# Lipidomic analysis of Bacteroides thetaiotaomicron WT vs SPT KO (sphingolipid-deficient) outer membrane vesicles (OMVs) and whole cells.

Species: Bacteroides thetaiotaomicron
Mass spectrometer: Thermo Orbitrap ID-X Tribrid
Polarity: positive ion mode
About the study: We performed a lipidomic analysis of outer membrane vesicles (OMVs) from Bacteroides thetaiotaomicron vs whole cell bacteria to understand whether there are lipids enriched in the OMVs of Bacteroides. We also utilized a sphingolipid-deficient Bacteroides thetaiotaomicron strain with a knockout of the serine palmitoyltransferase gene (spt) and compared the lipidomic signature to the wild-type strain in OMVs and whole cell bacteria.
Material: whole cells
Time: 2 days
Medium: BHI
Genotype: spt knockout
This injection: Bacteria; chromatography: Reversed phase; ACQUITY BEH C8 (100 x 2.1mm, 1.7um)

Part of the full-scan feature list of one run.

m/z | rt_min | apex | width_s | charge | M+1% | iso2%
793.466 | 8.66 | 1.1e5 | 5 | 1 | 57 | -
454.867 | 8.66 | 1.0e5 | 9 | - | - | -
934.432 | 8.66 | 8.0e4 | 6 | 1 | 46 | -
877.419 | 8.66 | 7.3e4 | 4 | - | - | -
535.349 | 8.66 | 6.0e4 | 7 | - | - | -
938.387 | 8.66 | 5.4e4 | 5 | - | - | -
803.443 | 8.66 | 5.1e4 | 4 | - | - | -
812.473 | 8.67 | 2.6e5 | 5 | 1 | 40 | 12
740.473 | 8.67 | 2.3e5 | 2 | 2 | 69 | -
722.488 | 8.67 | 2.1e5 | 2 | 2 | 81 | -
751.464 | 8.67 | 2.0e5 | 3 | 2 | 89 | -
570.386 | 8.67 | 1.8e5 | 6 | 1 | 34 | -
874.443 | 8.67 | 1.5e5 | 5 | 1 | 47 | -
804.474 | 8.67 | 1.5e5 | 3 | - | - | -
1406.020 | 8.67 | 1.4e5 | 2 | 1 | 104 | -
834.429 | 8.67 | 1.3e5 | 5 | 1 | 46 | -
880.460 | 8.67 | 1.2e5 | 5 | 1 | 53 | -
928.415 | 8.67 | 1.2e5 | 4 | 1 | 35 | -
384.712 | 8.67 | 1.1e5 | 3 | 2 | 40 | -
942.431 | 8.67 | 9.8e4 | 4 | 1 | 41 | -
1057.254 | 8.67 | 9.0e4 | 2 | 2 | 126 | -
964.387 | 8.67 | 8.8e4 | 5 | 1 | 57 | -
1449.984 | 8.67 | 7.9e4 | 2 | 1 | 110 | -
798.959 | 8.67 | 7.7e4 | 3 | - | - | -
1421.984 | 8.67 | 7.6e4 | 2 | 1 | 107 | -
577.338 | 8.67 | 6.8e4 | 5 | 1 | 47 | -
394.715 | 8.67 | 6.5e4 | 4 | - | - | -
1079.236 | 8.67 | 6.5e4 | 2 | 2 | 166 | -
821.465 | 8.67 | 6.5e4 | 4 | - | - | -
1370.022 | 8.67 | 6.5e4 | 4 | 1 | 97 | -
750.576 | 8.67 | 6.0e4 | 2 | - | - | -
1087.721 | 8.67 | 5.8e4 | 1 | - | - | -
948.448 | 8.67 | 5.7e4 | 5 | - | - | -
840.445 | 8.67 | 5.6e4 | 3 | - | - | -
1090.226 | 8.67 | 5.4e4 | 2 | 2 | 167 | -
782.449 | 8.67 | 5.4e4 | 3 | - | - | -
806.953 | 8.67 | 5.3e4 | 4 | - | - | -
581.390 | 8.67 | 5.2e4 | 8 | - | - | -
567.375 | 8.67 | 5.1e4 | 7 | - | - | -
459.694 | 8.67 | 4.8e4 | 4 | - | - | -
871.431 | 8.67 | 4.7e4 | 3 | - | - | -
790.492 | 8.68 | 2.9e5 | 7 | 1 | 37 | 14
866.445 | 8.68 | 2.5e5 | 5 | 1 | 46 | -
733.478 | 8.68 | 1.9e5 | 3 | 2 | 57 | -
767.472 | 8.68 | 1.1e5 | 3 | 2 | 64 | -
916.431 | 8.68 | 8.6e4 | 4 | 1 | 48 | -
695.365 | 8.68 | 7.8e4 | 2 | 1 | 51 | -
407.715 | 8.68 | 7.4e4 | 4 | 2 | 49 | -
1068.245 | 8.68 | 7.0e4 | 2 | 2 | 150 | -
978.402 | 8.68 | 6.1e4 | 5 | - | - | -
819.452 | 8.68 | 6.1e4 | 2 | 2 | 64 | -
726.505 | 8.68 | 5.8e4 | 6 | - | - | -
673.456 | 8.68 | 5.7e4 | 7 | - | - | -
883.434 | 8.68 | 5.5e4 | 6 | - | - | -
549.365 | 8.68 | 5.1e4 | 2 | - | - | -
805.968 | 8.68 | 4.9e4 | 2 | - | - | -
1124.221 | 8.68 | 4.8e4 | 2 | 2 | 95 | -
902.416 | 8.68 | 1.5e5 | 5 | 1 | 46 | -
815.447 | 8.68 | 1.1e5 | 5 | 1 | 61 | -
1101.925 | 8.68 | 7.4e4 | 3 | 1 | 63 | -
944.404 | 8.68 | 6.1e4 | 5 | 1 | 95 | -
728.604 | 8.68 | 6.0e4 | 3 | - | - | -
553.359 | 8.68 | 4.8e4 | 7 | - | - | -
537.535 | 8.69 | 3.1e5 | 3 | 1 | 41 | -
696.650 | 8.69 | 2.1e5 | 3 | 1 | 55 | 19
519.439 | 8.69 | 5.0e4 | 2 | - | - | -
576.343 | 8.69 | 2.0e5 | 5 | - | - | -
456.864 | 8.69 | 5.0e4 | 8 | - | - | -
520.472 | 8.69 | 4.8e4 | 3 | - | - | -
860.610 | 8.70 | 4.7e4 | 11 | - | - | -
653.546 | 8.71 | 1.0e5 | 6 | 1 | 50 | -
604.491 | 8.71 | 8.5e4 | 5 | 1 | 32 | -
579.535 | 8.71 | 7.9e4 | 4 | 1 | 43 | -
839.565 | 8.71 | 5.5e4 | 3 | 1 | 74 | -
707.014 | 8.72 | 1.3e5 | 2 | 2 | 63 | -
672.454 | 8.72 | 1.1e5 | 10 | - | - | -
856.592 | 8.72 | 1.0e5 | 4 | 1 | 59 | -
718.004 | 8.72 | 8.1e4 | 2 | 2 | 80 | -
746.981 | 8.72 | 7.3e4 | 2 | 2 | 123 | -
1217.885 | 8.72 | 6.4e4 | 3 | 1 | 109 | -
789.492 | 8.73 | 3.0e5 | 3 | - | - | -
1375.073 | 8.73 | 1.6e5 | 2 | 1 | 72 | 40
806.482 | 8.73 | 5.7e4 | 3 | - | - | -
727.521 | 8.73 | 2.1e5 | 4 | 1 | 49 | 10
857.479 | 8.73 | 1.3e5 | 3 | 1 | 32 | -
851.462 | 8.73 | 1.3e5 | 3 | 1 | 62 | 27
725.987 | 8.73 | 8.0e4 | 3 | 2 | 70 | -
865.478 | 8.73 | 7.5e4 | 3 | 1 | 53 | -
871.495 | 8.73 | 7.0e4 | 3 | - | - | -
893.450 | 8.73 | 6.8e4 | 3 | 1 | 63 | -
795.509 | 8.73 | 5.5e4 | 4 | - | - | -
1115.940 | 8.74 | 2.5e5 | 3 | 1 | 73 | 27
570.509 | 8.74 | 2.4e5 | 6 | 1 | 36 | -
1125.925 | 8.74 | 1.1e5 | 3 | 1 | 61 | 36
1115.817 | 8.74 | 1.1e5 | 5 | 1 | 94 | 39
803.507 | 8.74 | 9.6e4 | 3 | 1 | 45 | -
955.758 | 8.74 | 8.3e4 | 2 | 1 | 55 | -
585.449 | 8.75 | 2.2e5 | 3 | 1 | 40 | -
529.462 | 8.75 | 1.8e5 | 3 | 1 | 35 | -
473.399 | 8.75 | 6.3e4 | 2 | - | - | -
615.459 | 8.75 | 7.6e4 | 3 | 1 | 44 | -
1149.961 | 8.77 | 2.8e5 | 3 | 1 | 83 | 28
604.530 | 8.77 | 1.9e5 | 3 | 1 | 39 | -
587.504 | 8.77 | 5.5e4 | 3 | - | - | -
850.252 | 8.77 | 1.7e5 | 3 | 1 | 67 | 68
977.821 | 8.77 | 5.2e4 | 5 | - | - | -
814.604 | 8.77 | 4.9e4 | 4 | 1 | 56 | -
639.451 | 8.78 | 2.4e5 | 3 | 1 | 41 | -
599.536 | 8.78 | 1.9e5 | 3 | 1 | 35 | -
707.439 | 8.78 | 1.4e5 | 3 | 1 | 51 | -
761.410 | 8.78 | 8.2e4 | 3 | 1 | 42 | -
811.398 | 8.78 | 8.1e4 | 3 | 1 | 39 | -
648.443 | 8.78 | 7.0e4 | 4 | - | - | -
729.394 | 8.78 | 6.6e4 | 3 | 1 | 42 | -
769.409 | 8.78 | 6.4e4 | 3 | - | - | -
1098.985 | 8.79 | 3.2e5 | 2 | 1 | 68 | 31
693.423 | 8.79 | 2.0e5 | 3 | 1 | 38 | -
631.452 | 8.79 | 1.7e5 | 3 | 1 | 40 | -
1119.915 | 8.79 | 1.1e5 | 3 | 1 | 69 | 33
797.382 | 8.79 | 9.7e4 | 3 | 1 | 38 | -
572.525 | 8.79 | 9.1e4 | 4 | 1 | 42 | -
775.426 | 8.79 | 6.4e4 | 3 | 1 | 56 | -
730.539 | 8.79 | 2.4e5 | 3 | 1 | 46 | 14
653.547 | 8.79 | 9.8e4 | 3 | 1 | 48 | -
976.818 | 8.79 | 8.5e4 | 3 | - | - | -
755.393 | 8.79 | 6.3e4 | 3 | 1 | 57 | -
995.789 | 8.80 | 9.2e4 | 9 | 1 | 70 | 27
535.472 | 8.81 | 8.9e4 | 3 | - | - | -
754.539 | 8.81 | 2.6e5 | 3 | 1 | 49 | -
712.573 | 8.81 | 1.9e5 | 3 | 1 | 51 | -
569.454 | 8.82 | 1.3e5 | 3 | 1 | 56 | -
576.468 | 8.82 | 1.2e5 | 3 | 1 | 17 | -
1109.930 | 8.82 | 5.9e4 | 2 | 1 | 70 | -
558.435 | 8.82 | 5.2e4 | 4 | - | - | -
613.480 | 8.84 | 1.1e5 | 4 | 1 | 53 | -
286.246 | 8.84 | 1.0e5 | 5 | - | - | -
632.525 | 8.84 | 2.8e5 | 3 | 1 | 38 | 9
653.454 | 8.85 | 5.0e4 | 4 | 1 | 41 | -
456.317 | 8.88 | 7.2e4 | 11 | - | - | -
667.562 | 8.88 | 9.5e4 | 3 | 1 | 43 | -
620.525 | 8.89 | 1.9e5 | 3 | 1 | 42 | -
454.867 | 8.90 | 1.2e5 | 12 | 1 | 12 | -
618.507 | 8.90 | 7.5e4 | 3 | 1 | 35 | -
740.521 | 8.91 | 7.3e4 | 3 | 1 | 38 | -
623.501 | 8.91 | 5.0e4 | 3 | 1 | 49 | -
455.313 | 8.92 | 2.1e5 | 13 | - | - | -
450.873 | 8.92 | 7.2e4 | 11 | - | - | -
456.864 | 8.92 | 6.0e4 | 10 | - | - | -
760.585 | 8.92 | 5.3e4 | 3 | 1 | 65 | -
738.588 | 8.92 | 1.7e5 | 3 | 1 | 44 | -
744.486 | 8.94 | 3.0e5 | 3 | 1 | 38 | 9
452.870 | 8.94 | 1.6e5 | 10 | 1 | 13 | -
874.443 | 8.94 | 1.0e5 | 3 | 1 | 39 | -
829.463 | 8.94 | 5.3e4 | 3 | 1 | 44 | -
916.431 | 8.94 | 5.0e4 | 3 | 1 | 63 | -
812.473 | 8.94 | 2.7e5 | 3 | 1 | 43 | 9
750.502 | 8.94 | 2.0e5 | 3 | 1 | 47 | -
790.491 | 8.94 | 1.7e5 | 3 | 1 | 40 | -
565.519 | 8.94 | 1.3e5 | 3 | 1 | 33 | -
826.489 | 8.94 | 9.2e4 | 3 | 1 | 43 | -
859.606 | 8.94 | 8.6e4 | 11 | 1 | 67 | 22
880.460 | 8.94 | 8.5e4 | 3 | 1 | 66 | -
804.507 | 8.94 | 8.3e4 | 3 | 1 | 51 | -
888.459 | 8.94 | 7.7e4 | 2 | 1 | 29 | -
894.476 | 8.94 | 6.0e4 | 2 | - | - | -
533.454 | 8.94 | 4.9e4 | 4 | - | - | -
848.444 | 8.95 | 6.2e4 | 4 | 1 | 59 | -
697.573 | 8.96 | 9.1e4 | 4 | 1 | 44 | -
700.235 | 8.96 | 8.3e4 | 3 | 1 | 57 | 37
420.912 | 8.97 | 7.1e4 | 121 | - | - | -
1119.963 | 8.97 | 5.8e4 | 5 | - | - | -
798.646 | 8.98 | 1.1e5 | 3 | 1 | 44 | -
1143.972 | 8.98 | 1.7e5 | 4 | 1 | 73 | 33
549.488 | 8.98 | 7.1e4 | 4 | 1 | 33 | -
790.249 | 8.99 | 6.2e4 | 3 | - | - | -
791.250 | 8.99 | 5.8e4 | 3 | 1 | 54 | -
768.635 | 9.00 | 9.6e4 | 3 | 1 | 45 | -
1117.956 | 9.01 | 1.7e5 | 6 | 1 | 89 | -
998.799 | 9.01 | 7.8e4 | 5 | - | - | -
743.410 | 9.02 | 7.7e4 | 3 | 1 | 38 | -
1010.808 | 9.02 | 6.9e4 | 5 | 1 | 38 | -
653.467 | 9.02 | 2.7e5 | 3 | 1 | 47 | -
613.552 | 9.02 | 1.9e5 | 2 | 1 | 36 | -
721.454 | 9.02 | 1.8e5 | 3 | 1 | 34 | -
775.426 | 9.02 | 1.2e5 | 2 | 1 | 43 | -
990.834 | 9.02 | 1.2e5 | 3 | 1 | 58 | -
1147.946 | 9.02 | 9.6e4 | 3 | 1 | 98 | 54
586.541 | 9.02 | 8.3e4 | 3 | 1 | 42 | -
825.413 | 9.02 | 8.2e4 | 3 | 1 | 61 | -
656.441 | 9.02 | 8.1e4 | 4 | 1 | 27 | -
769.409 | 9.02 | 6.6e4 | 4 | 1 | 64 | -
783.425 | 9.02 | 6.5e4 | 3 | - | - | -
879.385 | 9.02 | 5.1e4 | 3 | - | - | -
893.400 | 9.02 | 5.0e4 | 3 | - | - | -
707.439 | 9.03 | 2.5e5 | 3 | 1 | 45 | 10
645.468 | 9.03 | 1.9e5 | 3 | 1 | 41 | -
811.397 | 9.03 | 1.1e5 | 4 | 1 | 48 | -
789.442 | 9.03 | 7.3e4 | 3 | 1 | 42 | -
662.458 | 9.03 | 7.1e4 | 4 | - | - | -
749.427 | 9.03 | 5.3e4 | 2 | - | - | -
